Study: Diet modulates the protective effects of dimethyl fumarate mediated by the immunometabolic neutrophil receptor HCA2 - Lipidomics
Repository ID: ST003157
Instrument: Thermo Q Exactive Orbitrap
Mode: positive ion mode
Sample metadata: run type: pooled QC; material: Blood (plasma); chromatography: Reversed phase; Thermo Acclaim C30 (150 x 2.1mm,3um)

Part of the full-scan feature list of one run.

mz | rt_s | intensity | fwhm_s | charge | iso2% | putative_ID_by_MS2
1686.5564 | 1241 | 1.8e7 | 8 | 1 | 75 |
1713.5779 | 1241 | 1.8e7 | 11 | - | - |
912.7991 | 1241 | 1.7e7 | 25 | 1 | - | C58H106NO6+
1691.5029 | 1241 | 1.7e7 | 11 | - | - |
1627.4728 | 1241 | 1.4e7 | 8 | 1 | - |
1782.5541 | 1241 | 1.3e7 | 13 | - | - |
874.7861 | 1244 | 4.0e9 | 13 | 1 | 19 |
900.8005 | 1244 | 1.9e9 | 16 | 1 | - |
601.5185 | 1244 | 2.9e8 | 13 | 1 | - | C39H70O5 [M+H-H2O]+
575.5029 | 1244 | 2.5e8 | 13 | 1 | - | C37H67O4+
577.5186 | 1244 | 2.1e8 | 13 | 1 | 9 | C37H69O4+
796.7383 | 1244 | 1.4e8 | 11 | 1 | 15 | TG 46:0, C49H94O6 [M+NH4]+
1731.5366 | 1244 | 1.4e8 | 13 | 1 | 75 |
1705.5213 | 1244 | 8.4e7 | 11 | 1 | 73 |
1710.4721 | 1244 | 4.2e7 | 13 | 1 | 62 |
551.5035 | 1244 | 3.8e7 | 16 | 1 | 10 |
857.7589 | 1244 | 3.3e7 | 13 | 1 | 19 |
875.8782 | 1244 | 1.3e7 | 13 | - | - |
1808.5721 | 1244 | 1.1e7 | 13 | 1 | - |
879.7402 | 1247 | 1.7e8 | 16 | 1 | - | C55H100O6 [M+Na]+
1757.5510 | 1247 | 8.2e7 | 13 | 1 | 78 |
1736.4892 | 1247 | 6.9e7 | 19 | 1 | 75 |
1762.5044 | 1247 | 5.0e7 | 16 | 1 | 76 |
1783.5658 | 1247 | 2.9e7 | 16 | 1 | 71 |
1788.5208 | 1249 | 1.9e7 | 19 | 1 | 68 |
883.7744 | 1249 | 1.6e7 | 19 | 1 | 26 |
599.5026 | 1249 | 1.3e7 | 13 | 1 | - |
926.8157 | 1252 | 5.3e8 | 19 | 1 | - |
905.7552 | 1252 | 1.0e8 | 22 | 1 | - |
688.6024 | 1252 | 2.3e7 | 13 | 1 | - | CE 20:5, C47H74O2 [M+NH4]+
627.5344 | 1252 | 1.2e7 | 16 | 1 | - |
862.7863 | 1255 | 1.3e8 | 11 | 1 | 19 |
888.8012 | 1255 | 1.1e8 | 14 | 1 | 21 |
931.7710 | 1255 | 6.6e7 | 14 | 1 | - |
836.7705 | 1255 | 3.7e7 | 11 | 1 | - | TG 49:1, C52H98O6 [M+NH4]+
867.7412 | 1255 | 1.7e7 | 11 | - | - |
810.7547 | 1255 | 1.2e7 | 14 | 1 | - |
952.8313 | 1257 | 2.2e8 | 14 | 1 | - | C61H110NO6+
978.8465 | 1257 | 5.0e7 | 14 | 1 | - |
957.7870 | 1257 | 3.2e7 | 11 | 1 | 22 |
914.8159 | 1257 | 2.9e7 | 13 | 1 | - | TG 55:4, C58H104O6 [M+NH4]+
893.7570 | 1257 | 1.6e7 | 8 | 1 | - |
714.6183 | 1260 | 8.0e8 | 8 | 1 | 14 |
719.5731 | 1260 | 1.5e8 | 8 | 1 | - |
1412.2057 | 1260 | 6.7e7 | 8 | - | - |
1283.1405 | 1260 | 2.3e7 | 8 | 1 | - |
697.5917 | 1260 | 1.9e7 | 8 | 1 | - |
1604.3538 | 1260 | 1.0e7 | 11 | 1 | 70 |
603.5342 | 1263 | 4.1e8 | 13 | 1 | 10 | C39H72O5 [M+H-H2O]+
881.7558 | 1263 | 2.7e8 | 16 | 1 | 18 | C55H102O6 [M+Na]+
907.7707 | 1263 | 1.4e8 | 16 | 1 | - | C57H104NaO6+
876.8920 | 1263 | 2.8e7 | 10 | - | - |
876.7318 | 1263 | 2.8e7 | 10 | 1 | - |
1573.3846 | 1263 | 2.4e7 | 10 | 1 | 69 |
1578.3401 | 1263 | 1.5e7 | 10 | 1 | - |
876.8021 | 1265 | 4.6e9 | 13 | 1 | 20 |
902.8162 | 1265 | 1.5e9 | 16 | 1 | 21 |
850.7864 | 1265 | 1.1e9 | 10 | 1 | 18 |
577.5187 | 1265 | 6.2e8 | 10 | 1 | 9 | C37H69O4+
1735.5685 | 1265 | 1.1e8 | 10 | 1 | 78 |
1740.5226 | 1265 | 8.9e7 | 10 | 1 | 73 |
551.5031 | 1265 | 7.9e7 | 10 | 1 | 9 | C35H67O4+
1710.5566 | 1265 | 6.9e7 | 10 | - | - |
855.7413 | 1265 | 6.8e7 | 13 | 1 | 16 |
1761.5842 | 1265 | 5.8e7 | 10 | 1 | 75 |
1766.5374 | 1265 | 3.8e7 | 13 | 1 | 76 |
1714.5069 | 1265 | 3.8e7 | 10 | 1 | 72 |
1787.5977 | 1265 | 1.8e7 | 10 | 1 | 77 |
859.7744 | 1265 | 1.4e7 | 10 | 1 | - | C55H102O6 [M+H]+
1792.5517 | 1265 | 1.2e7 | 13 | 1 | 76 |
928.8312 | 1268 | 2.8e8 | 13 | 1 | - | TG 56:4, C59H106O6 [M+NH4]+
824.7700 | 1268 | 1.3e8 | 10 | 1 | 17 |
664.6025 | 1268 | 4.7e7 | 8 | 1 | - |
1311.1710 | 1268 | 2.4e7 | 8 | 1 | - |
629.5502 | 1268 | 1.5e7 | 13 | - | - |
669.5578 | 1268 | 1.1e7 | 8 | - | - |
630.5534 | 1268 | 1.1e7 | 10 | - | - |
829.7251 | 1268 | 1.0e7 | 10 | 1 | - |
954.8470 | 1271 | 6.1e7 | 13 | 1 | - |
933.7866 | 1271 | 3.2e7 | 13 | 1 | 15 |
1554.3390 | 1271 | 1.4e7 | 11 | 1 | 66 |
980.8591 | 1271 | 1.3e7 | 32 | 1 | - | TG 60:6, C63H110O6 [M+NH4]+
1549.3822 | 1271 | 1.1e7 | 13 | 1 | - |
890.8166 | 1273 | 6.3e7 | 14 | 1 | 19 | TG 53:2, C56H104O6 [M+NH4]+
369.3753 | 1273 | 1.2e7 | 19 | - | - |
690.6185 | 1276 | 2.0e9 | 11 | 1 | 14 | CE 20:4, C47H76O2 [M+NH4]+
369.3511 | 1276 | 1.6e9 | 14 | - | - |
1363.2047 | 1276 | 1.5e9 | 11 | 1 | 54 |
695.5726 | 1276 | 3.4e8 | 14 | 1 | 14 |
1368.1557 | 1276 | 8.2e7 | 14 | 1 | 58 |
673.5917 | 1276 | 7.1e7 | 11 | 1 | 13 |
371.3574 | 1276 | 6.9e7 | 14 | - | - |
2035.7847 | 1276 | 4.3e7 | 11 | 1 | - |
1041.9355 | 1276 | 3.7e7 | 11 | 1 | 32 |
864.8007 | 1276 | 3.4e7 | 14 | 1 | 17 | TG 51:1, C54H102O6 [M+NH4]+
916.8315 | 1276 | 2.8e7 | 16 | 1 | - | TG 55:3, C58H106O6 [M+NH4]+
2040.7348 | 1276 | 1.2e7 | 11 | 1 | - |
838.7860 | 1276 | 1.1e7 | 14 | 1 | 20 | TG 49:0, C52H100O6 [M+NH4]+
287.2727 | 1276 | 1.1e7 | 14 | - | - | C21H35+
782.7596 | 1279 | 1.0e7 | 11 | 1 | - |
